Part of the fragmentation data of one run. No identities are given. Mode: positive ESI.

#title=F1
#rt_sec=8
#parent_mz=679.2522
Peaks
337.1046  52;
338.1093  12;
339.1091  2;
365.1364  100;
366.1397  20;
367.1442  4;
391.0866  2

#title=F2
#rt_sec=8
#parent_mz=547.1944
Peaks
233.0787  15;
337.1055  100;
338.1090  21;
339.1117  4

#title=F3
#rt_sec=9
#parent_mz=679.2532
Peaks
337.1044  50;
338.1089  8;
365.1363  100;
366.1398  22;
367.1420  5

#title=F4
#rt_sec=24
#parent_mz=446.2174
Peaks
86.0972  49;
87.1062  3;
105.0343  4;
132.0811  7;
132.1020  100;
133.1072  10;
149.0595  21;
150.0649  4;
233.0798  17;
234.0863  5;
337.1035  3;
338.1058  4

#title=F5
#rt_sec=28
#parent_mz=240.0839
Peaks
77.0382  7;
95.0502  18;
105.0337  100;
106.0393  10;
107.0504  6;
119.0504  10;
123.0404  9;
129.0218  7;
134.9958  7;
136.0795  13;
147.0325  12;
155.0023  6;
163.0753  21;
165.0468  13;
173.0132  18;
191.0238  19;
198.1021  6;
209.0318  7

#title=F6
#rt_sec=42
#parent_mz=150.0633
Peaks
77.0390  25;
95.0496  33;
95.0844  2;
105.0032  2;
105.0349  100;
106.0383  8

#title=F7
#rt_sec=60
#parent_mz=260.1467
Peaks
105.0327  4;
109.0425  4;
118.0472  20;
125.0959  12;
127.0520  8;
143.1062  11;
144.0630  12;
151.0708  8;
153.0678  4;
162.0819  11;
171.0863  100;
173.0495  6;
180.0911  58;
181.0542  7;
191.0562  5;
199.0644  20;
217.0755  50;
235.0859  9

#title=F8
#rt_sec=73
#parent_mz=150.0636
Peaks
77.0394  20;
95.0494  38;
105.0362  100;
106.0409  5

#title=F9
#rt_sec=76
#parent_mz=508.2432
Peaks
138.0556  23;
173.0927  28;
173.1285  31;
174.0942  6;
174.1321  12;
201.1230  22;
202.0529  6;
219.0775  10;
233.0727  7;
237.0908  20;
241.0731  6;
244.1295  14;
267.0500  5;
272.1605  15;
285.0693  7;
308.1279  11;
337.1067  100;
338.1110  12

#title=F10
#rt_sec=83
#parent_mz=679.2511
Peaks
337.1055  54;
338.1084  9;
365.1361  100;
366.1396  22;
367.1429  3

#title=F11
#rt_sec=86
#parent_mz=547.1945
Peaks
233.0786  15;
337.1060  100;
338.1091  23;
339.1119  2

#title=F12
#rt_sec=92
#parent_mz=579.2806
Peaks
138.0555  30;
173.1284  75;
201.1239  83;
202.0526  22;
219.0799  100;
244.1316  23;
267.1190  21;
272.1617  94;
290.1197  19;
308.1288  41;
337.1060  58;
338.1090  35;
365.1368  26;
366.1421  39;
379.1653  19;
419.1964  34;
490.2311  20;
515.2803  23

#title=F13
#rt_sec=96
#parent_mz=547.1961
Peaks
233.0778  14;
337.1056  100;
338.1084  21;
339.1101  3

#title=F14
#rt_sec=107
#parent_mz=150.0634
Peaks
77.0391  21;
95.0498  31;
105.0351  100;
106.0476  4

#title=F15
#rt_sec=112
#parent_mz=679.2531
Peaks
337.1051  57;
338.1091  11;
365.1372  100;
366.1405  26;
367.1422  3

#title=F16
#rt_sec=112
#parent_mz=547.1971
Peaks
233.0800  14;
337.1058  100;
338.1088  19

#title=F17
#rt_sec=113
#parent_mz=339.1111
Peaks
105.0341  35;
163.0754  35;
169.0489  5;
179.0034  4;
197.0152  5;
217.0415  5;
235.0513  9;
240.1708  4;
267.0496  5;
268.1745  4;
337.1058  100;
339.1076  5

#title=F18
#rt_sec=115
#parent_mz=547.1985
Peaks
233.0786  13;
337.1058  100;
338.1078  20;
339.1129  2

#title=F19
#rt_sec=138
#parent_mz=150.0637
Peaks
77.0401  18;
95.0492  25;
105.0355  100;
106.0374  6;
107.0413  2;
108.0217  3

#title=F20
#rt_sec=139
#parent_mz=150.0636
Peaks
77.0397  10;
95.0499  31;
105.0354  100;
106.0376  7;
106.0484  6;
123.0844  3

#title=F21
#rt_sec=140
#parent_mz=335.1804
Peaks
70.0678  6;
86.0977  3;
105.0341  31;
106.0376  17;
110.0745  4;
137.0605  16;
138.0644  4;
144.0984  3;
149.0597  100;
150.0637  69;
151.0657  9;
167.0702  31;
168.0747  4;
178.9981  4;
197.0140  9;
215.0238  14;
221.1064  3;
285.0670  4

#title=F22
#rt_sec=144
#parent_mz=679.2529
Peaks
337.1057  47;
338.1097  12;
365.1371  100;
366.1405  17;
367.1373  3

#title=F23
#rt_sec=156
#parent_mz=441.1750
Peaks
105.0365  7;
132.1029  3;
136.0758  2;
149.0605  3;
185.0418  7;
204.0770  4;
233.0774  12;
235.1473  3;
251.1248  3;
252.1294  3;
261.0708  4;
261.1036  3;
399.0740  2;
441.1764  100

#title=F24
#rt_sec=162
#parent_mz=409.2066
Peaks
391.1297  4;
391.1958  91;
392.1980  19;
393.2005  4;
407.1890  9;
409.2055  100

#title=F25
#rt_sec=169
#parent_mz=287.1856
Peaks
86.0974  5;
103.0550  7;
105.0712  5;
107.0502  27;
120.0557  3;
124.0539  4;
133.0672  4;
135.0810  16;
145.0781  3;
149.0616  4;
154.0627  4;
163.0760  26;
167.0710  100;
168.0733  10;
180.0798  7;
193.0837  5;
195.1015  18;
196.1052  4

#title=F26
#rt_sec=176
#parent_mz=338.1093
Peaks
72.0820  20;
105.0354  32;
120.0803  47;
126.0584  29;
143.1183  65;
151.0742  18;
163.0784  19;
171.1166  20;
188.0720  22;
285.1140  17;
313.1053  22;
323.1906  18;
338.1097  100

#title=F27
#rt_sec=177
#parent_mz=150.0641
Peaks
77.0399  24;
95.0500  38;
105.0358  100;
105.0731  2;
106.0383  10;
150.0647  2

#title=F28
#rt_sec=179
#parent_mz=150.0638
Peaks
77.0396  20;
91.0548  3;
95.0491  23;
105.0357  100;
106.0387  10;
124.9898  3;
143.0023  5

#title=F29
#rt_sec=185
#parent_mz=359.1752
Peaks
86.0980  6;
105.0338  43;
112.0404  5;
143.1190  3;
163.0765  58;
164.0797  8;
181.0561  4;
199.0653  30;
203.0594  4;
215.0600  20;
217.0755  70;
218.0779  4;
233.0704  36;
234.0769  5;
235.0863  100;
236.0897  8;
253.0992  4;
253.1658  7

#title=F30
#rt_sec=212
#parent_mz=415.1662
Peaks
167.0711  2;
171.0336  2;
173.0605  5;
189.0452  3;
205.0892  3;
207.0538  2;
209.0493  6;
217.0866  3;
221.1302  4;
227.0601  26;
228.0627  2;
245.0710  89;
246.0733  9;
263.0818  100;
264.0856  11;
265.0848  2;
281.0926  8;
415.1661  6

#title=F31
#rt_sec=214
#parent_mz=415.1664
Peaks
136.0393  4;
141.1026  6;
145.0650  4;
173.0623  5;
189.0425  3;
205.0848  6;
209.0522  5;
211.1093  10;
217.0880  4;
221.1285  10;
227.0597  30;
245.0707  86;
246.0750  9;
263.0822  100;
264.0870  9;
267.1376  3;
281.0913  6;
415.1679  5

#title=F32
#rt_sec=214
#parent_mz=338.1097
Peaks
105.0331  33;
119.0853  21;
135.0792  21;
147.0806  25;
149.0626  28;
153.0907  27;
159.0723  20;
163.0799  21;
267.1551  33;
303.1630  22;
319.1553  23;
320.1896  27;
321.1705  26;
338.1110  100

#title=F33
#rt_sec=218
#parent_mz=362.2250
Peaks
89.0612  11;
105.0336  94;
106.0364  8;
107.0500  8;
121.0648  5;
143.0659  5;
149.0604  5;
151.0772  4;
163.0457  6;
163.0766  100;
164.0803  12;
165.0849  5;
167.0731  5;
179.0051  4;
197.0106  4;
207.0370  5;
285.0715  4;
347.1911  5

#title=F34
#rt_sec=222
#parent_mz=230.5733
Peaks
77.0399  7;
95.0497  12;
100.9911  3;
105.0349  100;
106.0380  11;
119.0027  3;
145.0186  3;
149.0610  49;
150.0638  8;
160.9923  12;
163.0284  5;
179.0031  31;
180.0062  2;
181.0383  3;
197.0136  52;
198.0167  5;
215.0241  86;
216.0276  8

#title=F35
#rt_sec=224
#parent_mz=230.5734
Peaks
77.0400  6;
95.0500  10;
100.9913  2;
105.0348  100;
106.0383  9;
119.0031  2;
137.0119  2;
145.0175  2;
149.0603  48;
150.0640  8;
160.9918  11;
163.0291  5;
179.0033  23;
181.0391  3;
197.0138  49;
198.0158  4;
215.0237  79;
216.0275  7

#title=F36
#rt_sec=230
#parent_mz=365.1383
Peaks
105.0352  6;
120.0819  18;
149.0959  8;
151.1130  6;
179.0059  8;
194.1210  9;
215.0252  20;
229.0789  6;
247.0861  8;
251.1265  100;
252.1305  14;
265.1432  10;
291.1603  14;
293.1383  18;
309.1701  11;
349.1994  31;
363.1802  21;
365.1394  66

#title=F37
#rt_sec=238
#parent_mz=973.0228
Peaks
86.0976  34;
136.0763  27;
235.1456  67;
243.1357  21;
245.1874  54;
263.1411  100;
358.1621  16;
362.2088  30;
491.2544  16;
620.2983  23;
729.3666  21;
733.3814  25;
850.4323  39;
850.9323  34;
851.4339  20;
906.9754  16;
907.4758  20;
973.0248  45

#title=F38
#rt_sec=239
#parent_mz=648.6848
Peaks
86.0972  3;
136.0753  3;
149.0619  5;
235.1463  6;
259.0888  4;
263.1400  4;
277.0976  12;
335.1847  4;
337.1069  100;
338.1086  11;
443.1975  19;
444.2020  6;
451.1690  3

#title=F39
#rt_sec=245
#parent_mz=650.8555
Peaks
173.1299  3;
201.1254  5;
230.1160  16;
300.1939  3;
335.1839  2;
337.1071  100;
337.2239  4;
338.1102  20;
339.1117  3;
365.2209  4

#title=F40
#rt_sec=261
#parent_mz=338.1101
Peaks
99.0460  4;
105.0333  12;
109.0646  5;
120.0830  5;
121.1006  5;
133.1010  5;
135.0837  6;
137.0989  4;
149.0943  5;
151.0654  4;
153.0919  5;
160.9906  4;
195.1051  5;
197.0202  4;
215.0220  9;
335.1848  52;
336.1887  100;
338.1097  18

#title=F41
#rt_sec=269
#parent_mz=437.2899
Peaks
105.0351  3;
105.0703  2;
149.0593  2;
155.1023  2;
197.0121  2;
215.0244  8;
285.0640  2;
293.1371  2;
319.1567  3;
334.0953  2;
377.2401  2;
419.2768  8;
420.2834  3;
434.2620  4;
435.1621  2;
435.2377  32;
435.2730  22;
437.2914  100

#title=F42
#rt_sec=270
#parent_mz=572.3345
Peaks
125.0965  3;
143.1075  2;
147.0773  3;
175.0745  3;
233.0797  6;
243.0817  2;
248.1257  4;
249.1272  2;
261.1101  50;
262.1147  6;
333.1741  4;
335.1849  6;
337.1069  100;
337.1607  2;
338.1093  14;
365.1368  30;
366.1362  5;
569.3324  4

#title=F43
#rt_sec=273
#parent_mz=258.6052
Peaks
77.0403  4;
95.0501  4;
105.0347  100;
106.0382  9;
133.0179  2;
151.0298  2;
160.9917  10;
163.0768  36;
164.0800  6;
179.0030  22;
191.0618  2;
197.0139  40;
198.0172  3;
211.0286  3;
215.0244  61;
216.0277  5;
229.0401  3;
233.0351  4

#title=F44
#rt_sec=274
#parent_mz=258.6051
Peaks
77.0402  4;
95.0500  4;
105.0343  100;
106.0373  13;
133.0179  2;
149.0175  2;
151.0296  2;
160.9937  6;
163.0763  33;
164.0796  3;
179.0037  18;
197.0131  30;
198.0184  4;
211.0304  3;
215.0246  36;
216.0277  4;
229.0411  4;
233.0333  3

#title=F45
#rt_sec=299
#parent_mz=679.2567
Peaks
247.0879  3;
285.1036  14;
303.1143  3;
335.1860  3;
337.1073  62;
338.1118  15;
351.2184  21;
352.2259  3;
353.2321  9;
365.1388  100;
365.1946  4;
366.1429  27;
367.1156  4;
367.1448  6;
367.2113  4;
385.1917  5;
387.2060  4;
677.3954  5

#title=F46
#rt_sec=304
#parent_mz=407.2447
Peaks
96.0438  5;
107.0872  7;
111.0785  4;
123.1169  6;
125.0617  4;
131.0891  5;
133.1018  5;
147.1163  4;
149.0622  7;
149.1335  5;
159.1161  5;
167.1076  5;
171.1181  4;
215.0261  5;
229.0811  5;
333.2066  13;
405.2257  30;
407.2442  100

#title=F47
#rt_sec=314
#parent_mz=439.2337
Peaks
105.0343  10;
121.1015  7;
125.0608  11;
135.0814  7;
145.1013  6;
147.1186  8;
149.0617  21;
161.0970  9;
184.0747  35;
197.0135  8;
215.0228  7;
233.0827  8;
247.0851  6;
267.0559  6;
436.2796  48;
437.2519  33;
437.2866  40;
439.2342  100

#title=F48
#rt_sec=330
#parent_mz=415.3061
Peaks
81.0723  2;
107.0852  2;
125.0987  4;
149.0609  3;
227.1338  5;
229.0760  2;
233.0718  2;
247.0893  3;
353.2072  6;
367.1846  2;
371.2135  4;
387.2021  3;
389.2235  8;
390.2312  2;
399.2459  2;
413.2324  6;
413.2889  6;
415.3064  100

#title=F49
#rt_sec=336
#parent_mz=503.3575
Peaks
105.0337  2;
121.1017  1;
123.0801  1;
149.0965  1;
161.1385  1;
163.0761  2;
197.0124  1;
227.1258  1;
233.0794  2;
249.1109  1;
261.1127  3;
285.0703  1;
369.1985  1;
389.2238  2;
399.1566  2;
501.2888  6;
501.3375  6;
503.3594  100

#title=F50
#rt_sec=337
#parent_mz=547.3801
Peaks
97.1036  3;
125.0977  9;
153.0916  4;
189.1138  8;
217.1435  4;
227.1296  4;
233.0804  9;
245.1389  4;
335.2199  3;
337.1076  48;
338.1119  8;
359.2467  5;
369.2304  3;
387.2404  11;
388.2474  3;
529.3456  4;
545.3531  18;
547.3831  100

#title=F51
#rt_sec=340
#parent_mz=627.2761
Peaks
133.0870  12;
213.1128  10;
227.1312  18;
228.1317  6;
263.0825  12;
337.1052  11;
401.1527  7;
439.1690  21;
453.1830  17;
457.1772  23;
458.1774  7;
471.1954  8;
542.0174  8;
623.0450  6;
624.0367  100;
625.0396  19;
625.3495  8;
627.2722  61

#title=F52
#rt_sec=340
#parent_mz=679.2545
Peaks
335.2200  6;
337.1082  53;
337.2393  3;
338.1098  11;
351.2171  3;
363.2159  4;
365.1397  100;
365.1989  3;
366.1432  23;
367.1484  3;
369.2014  3;
371.2113  2;
383.1744  3;
385.1930  3;
676.3911  3;
677.3456  2;
677.3982  5;
677.4484  4

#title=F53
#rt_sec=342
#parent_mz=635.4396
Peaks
121.1015  2;
151.0760  2;
227.1302  3;
307.1872  3;
319.1866  4;
321.1694  3;
337.1088  10;
338.1136  3;
347.1841  2;
351.2159  4;
365.1428  3;
369.1972  2;
371.2155  3;
632.4084  2;
633.3375  6;
633.3746  7;
633.4211  10;
635.4391  100

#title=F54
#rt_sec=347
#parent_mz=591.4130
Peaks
125.0982  5;
189.1133  4;
227.1293  4;
245.1404  4;
261.1132  3;
263.0833  4;
275.1302  3;
277.1820  2;
337.1059  12;
351.2184  5;
369.1970  3;
371.2161  5;
387.2332  3;
413.3448  6;
588.3590  3;
589.3348  8;
589.4006  21;
591.4133  100

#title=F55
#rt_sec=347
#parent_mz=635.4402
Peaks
89.0616  3;
125.0968  3;
133.0851  2;
227.1281  4;
317.1675  3;
319.1874  4;
321.2119  2;
335.2207  4;
337.1078  13;
351.2163  2;
365.1378  3;
371.2138  3;
433.2549  2;
632.3470  3;
632.4021  4;
633.3670  13;
633.4237  24;
635.4401  100

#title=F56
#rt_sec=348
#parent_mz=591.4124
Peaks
137.0591  3;
184.0769  3;
227.1306  7;
263.0810  5;
267.1562  3;
279.1600  4;
282.0887  3;
337.1070  16;
338.1113  3;
351.2190  5;
371.2136  4;
401.2326  4;
403.2491  3;
413.3506  6;
435.2354  3;
589.3381  9;
589.4003  23;
591.4127  100

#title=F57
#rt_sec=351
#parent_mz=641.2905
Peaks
189.1140  8;
227.1297  63;
228.1349  13;
245.0714  13;
263.0836  43;
295.2287  7;
301.0969  12;
335.2246  11;
337.1102  13;
371.2181  8;
415.1696  18;
453.1837  88;
454.1869  18;
471.1945  43;
472.1970  9;
638.3739  8;
639.3602  14;
641.2915  100

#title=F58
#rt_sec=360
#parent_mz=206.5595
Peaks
77.0407  16;
95.0497  34;
105.0360  98;
106.0398  8;
149.0647  6;
150.9861  22;
160.9932  16;
168.9979  8;
179.0034  45;
197.0143  100;
199.0441  6

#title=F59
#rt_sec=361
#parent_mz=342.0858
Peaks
95.0502  7;
105.0347  100;
106.0378  9;
149.0614  68;
150.0647  6;
150.9852  18;
163.0768  16;
168.9972  9;
177.0014  3;
195.0113  9;
212.9870  18;
220.9922  4;
230.9977  7;
239.0029  19;
257.0133  4;
265.0150  5;
283.0291  23;
284.0320  4

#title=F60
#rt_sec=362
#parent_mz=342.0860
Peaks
77.0403  4;
95.0503  5;
105.0347  100;
106.0377  8;
149.0615  62;
150.0645  5;
150.9854  16;
163.0777  14;
168.9959  9;
177.0012  5;
194.9755  5;
195.0123  11;
212.9865  15;
220.9909  3;
230.9967  8;
239.0020  19;
265.0172  6;
283.0290  22

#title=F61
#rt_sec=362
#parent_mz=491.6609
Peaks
105.0347  40;
106.0381  3;
149.0613  62;
150.0645  7;
179.0033  4;
184.0756  4;
197.0145  7;
215.0251  11;
267.0569  7;
285.0672  9;
334.1000  100;
335.1024  12;
345.0681  4;
371.0843  13;
372.0876  3;
389.0949  9;
475.1118  28;
476.1144  8

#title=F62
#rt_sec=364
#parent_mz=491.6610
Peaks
105.0347  43;
106.0381  4;
149.0614  67;
150.0647  7;
179.0034  4;
197.0146  7;
215.0252  12;
267.0569  7;
273.0815  3;
285.0677  10;
334.1002  100;
335.1036  13;
345.0671  3;
371.0844  14;
372.0883  2;
389.0950  10;
475.1116  29;
476.1152  8

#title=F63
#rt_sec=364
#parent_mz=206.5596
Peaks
56.9680  7;
77.0396  25;
95.0497  29;
105.0366  100;
106.0437  8;
117.0029  13;
150.9866  15;
160.9931  26;
165.9990  5;
168.9952  11;
179.0032  54;
197.0146  94;
202.0138  7

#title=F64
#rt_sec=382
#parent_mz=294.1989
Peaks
81.0710  7;
93.0216  25;
95.0509  5;
95.0853  9;
99.0220  11;
109.1028  5;
112.0296  51;
112.9923  6;
119.0031  7;
121.0344  15;
131.0032  65;
149.0136  83;
167.0252  42;
223.0516  49;
239.1341  9;
257.1449  29;
275.1559  100;
276.1593  10

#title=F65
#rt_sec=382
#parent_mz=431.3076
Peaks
109.1035  5;
112.0296  100;
121.0344  33;
131.0028  19;
149.0135  33;
167.0242  17;
183.1746  10;
203.1139  64;
223.0507  76;
257.1457  9;
275.1568  36;
293.1669  11;
294.1984  38;
294.7009  11;
331.1831  28;
349.1935  33;
405.1655  5;
423.1778  5

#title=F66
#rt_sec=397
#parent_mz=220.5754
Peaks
77.0392  9;
95.0503  17;
105.0350  74;
106.0387  9;
116.9995  11;
150.9835  11;
160.9938  14;
168.9955  11;
179.0038  34;
197.0150  57;
198.0201  7;
215.0243  100;
216.0297  11

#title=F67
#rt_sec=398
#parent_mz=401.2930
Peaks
93.0702  4;
95.0879  5;
105.0349  5;
149.0606  4;
163.0774  18;
197.0138  4;
215.0250  6;
311.1889  3;
329.1958  4;
343.1577  4;
345.1939  3;
383.2932  3;
399.2757  19;
399.3123  13;
401.2926  100

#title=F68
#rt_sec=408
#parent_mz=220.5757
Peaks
56.9686  3;
77.0404  8;
95.0503  12;
105.0357  97;
106.0375  7;
117.0029  4;
150.9854  20;
160.9941  15;
163.0773  4;
168.9965  11;
179.0041  32;
197.0145  58;
198.0209  6;
202.0145  5;
209.0269  3;
212.9879  5;
215.0257  100;
216.0327  3

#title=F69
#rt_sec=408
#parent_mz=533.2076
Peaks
105.0350  80;
106.0381  8;
149.0615  13;
163.0773  100;
164.0815  11;
197.0142  7;
215.0254  12;
301.1130  30;
362.1321  71;
363.1351  11;
381.1046  13;
399.1165  55;
400.1211  12;
503.1439  76;
504.1488  27;
521.1544  20;
522.1553  7;
531.3665  10

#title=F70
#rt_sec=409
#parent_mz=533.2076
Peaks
105.0348  79;
106.0385  7;
149.0609  8;
163.0774  100;
164.0810  11;
215.0256  15;
301.1135  30;
319.0516  11;
362.1325  74;
363.1345  7;
381.1061  13;
399.1162  58;
400.1194  12;
503.1438  89;
504.1482  23;
521.1536  35;
522.1555  12;
531.3647  9

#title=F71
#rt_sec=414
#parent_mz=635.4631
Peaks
89.0615  3;
133.0881  5;
177.1143  3;
319.1976  15;
320.2039  3;
321.2447  4;
335.2233  8;
337.1096  13;
337.2091  100;
338.1126  3;
338.2129  20;
339.2125  3;
355.2199  43;
356.2233  8;
365.1426  3;
373.2311  10;
374.2366  2;
633.4255  16

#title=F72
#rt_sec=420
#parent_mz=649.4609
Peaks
89.0618  2;
133.0886  3;
144.0793  1;
147.0831  1;
177.1155  2;
184.0771  3;
242.2891  1;
247.2094  2;
291.2368  2;
337.1109  25;
337.2138  1;
338.1146  4;
353.1816  1;
407.2108  1;
451.2402  1;
495.2645  1;
647.3987  1;
649.4612  100

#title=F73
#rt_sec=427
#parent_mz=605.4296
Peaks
89.0607  1;
133.0876  2;
138.0930  1;
177.1132  1;
279.2355  1;
292.2320  1;
297.2469  1;
307.2224  1;
309.2439  1;
319.2294  4;
320.2314  1;
365.1400  1;
371.2155  1;
425.3460  1;
602.2139  3;
603.2198  2;
603.3802  3;
605.4312  100

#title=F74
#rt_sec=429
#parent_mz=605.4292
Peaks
89.0615  2;
133.0876  3;
138.0925  1;
151.0772  1;
169.0878  1;
177.1137  2;
307.2266  1;
309.2433  1;
319.2286  3;
365.1393  2;
371.2171  2;
422.3695  1;
427.3600  1;
445.3691  1;
602.2175  4;
603.2159  2;
603.3771  4;
605.4305  100

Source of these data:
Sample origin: Homo sapiens
Acquired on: maXis
Preparation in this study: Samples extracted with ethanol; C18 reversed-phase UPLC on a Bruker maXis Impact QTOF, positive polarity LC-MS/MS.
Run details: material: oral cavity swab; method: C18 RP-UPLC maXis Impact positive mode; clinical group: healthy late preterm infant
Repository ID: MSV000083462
